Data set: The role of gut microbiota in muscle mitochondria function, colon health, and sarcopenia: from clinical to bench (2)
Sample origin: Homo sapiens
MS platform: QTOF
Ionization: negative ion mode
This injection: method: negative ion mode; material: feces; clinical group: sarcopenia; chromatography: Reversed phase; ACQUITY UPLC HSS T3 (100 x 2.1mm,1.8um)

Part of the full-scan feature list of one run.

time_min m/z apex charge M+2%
5.15 518.148 7.7e3 1 7
5.15 255.822 4.3e3 - -
5.16 376.103 2.5e3 1 -
5.16 313.108 2.1e3 1 -
5.17 219.978 2.0e3 - -
5.19 115.077 1.1e4 1 -
5.19 213.092 2.1e3 - -
5.20 416.081 8.6e4 1 3
5.20 479.076 3.2e4 1 5
5.20 452.057 5.0e3 1 34
5.20 576.921 2.8e3 1 96
5.20 514.047 2.2e3 1 15
5.20 393.194 2.0e3 - -
5.22 578.217 3.9e4 1 5
5.22 515.221 1.5e4 1 5
5.22 551.197 3.5e3 1 35
5.24 217.003 2.9e3 - -
5.24 576.200 2.5e3 1 -
5.25 402.101 2.7e3 1 -
5.25 465.096 2.7e3 1 -
5.26 446.127 4.6e3 1 -
5.26 509.122 4.0e3 1 7
5.27 171.103 2.1e3 - -
5.28 407.280 4.8e4 1 2
5.28 443.256 1.0e4 1 27
5.28 470.275 2.9e3 1 -
5.29 188.071 3.0e3 - -
5.30 438.155 1.3e4 1 -
5.30 501.150 6.0e3 1 5
5.30 366.134 3.3e3 1 -
5.30 373.186 2.5e3 1 -
5.32 257.819 4.7e3 - -
5.32 115.077 4.2e3 - -
5.32 209.949 1.9e3 - -
5.33 173.118 5.5e3 1 -
5.34 149.061 1.3e5 1 -
5.35 510.083 5.5e3 - -
5.36 612.965 3.8e3 1 61
5.37 648.942 5.0e3 1 93
5.38 488.102 9.1e5 1 6
